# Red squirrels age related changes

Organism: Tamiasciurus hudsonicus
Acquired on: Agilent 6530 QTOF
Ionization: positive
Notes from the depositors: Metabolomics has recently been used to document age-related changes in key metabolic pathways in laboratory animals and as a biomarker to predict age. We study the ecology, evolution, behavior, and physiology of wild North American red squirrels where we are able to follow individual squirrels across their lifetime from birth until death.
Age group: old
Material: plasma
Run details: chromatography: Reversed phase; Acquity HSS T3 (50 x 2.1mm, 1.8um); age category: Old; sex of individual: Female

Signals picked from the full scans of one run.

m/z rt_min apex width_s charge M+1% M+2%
339.251 21.29 9.2e4 4 1 19 -
281.247 21.29 2.5e4 4 1 23 -
309.205 21.30 3.7e4 4 1 17 -
277.216 21.32 3.1e4 4 1 20 10
400.343 21.40 4.8e4 4 1 28 -
269.209 21.47 3.9e4 4 1 17 -
84.960 21.50 3.6e4 484 - - -
493.361 21.54 3.6e4 4 1 29 -
277.216 21.54 2.8e4 3 - - -
339.193 21.56 5.2e4 4 1 24 -
207.174 21.57 2.5e4 4 1 18 -
325.238 21.58 4.9e4 5 1 21 -
313.235 21.58 3.4e4 4 1 18 -
335.218 21.58 3.4e4 3 1 20 -
347.221 21.59 1.6e5 5 1 19 -
349.235 21.59 1.2e5 4 1 20 -
426.359 21.59 1.1e5 3 1 27 6
319.225 21.59 2.0e5 4 1 19 -
279.232 21.59 2.0e5 4 1 19 3
480.309 21.59 3.4e4 4 1 29 7
317.210 21.61 2.7e5 5 1 19 -
295.227 21.61 1.3e5 8 1 19 -
468.310 21.65 1.3e5 4 1 25 5
490.292 21.65 4.2e4 3 1 27 -
341.210 21.65 3.2e4 5 1 24 -
357.262 21.65 3.1e4 3 1 21 -
343.226 21.65 2.9e4 4 1 23 10
287.237 21.65 2.8e4 4 1 24 -
295.227 21.70 1.0e5 4 1 19 -
325.216 21.70 2.4e4 3 - - -
335.220 21.71 1.8e5 4 1 19 -
277.216 21.71 3.8e4 4 1 20 -
518.326 21.72 4.4e5 4 1 28 6
540.308 21.72 2.1e5 3 1 28 -
278.640 21.72 4.0e4 4 2 33 -
401.288 21.72 3.1e4 3 1 24 -
494.325 21.73 5.2e4 4 1 26 -
391.108 21.75 3.7e4 3 1 28 -
476.279 21.75 3.2e4 4 1 27 -
429.297 21.75 2.4e4 3 1 27 -
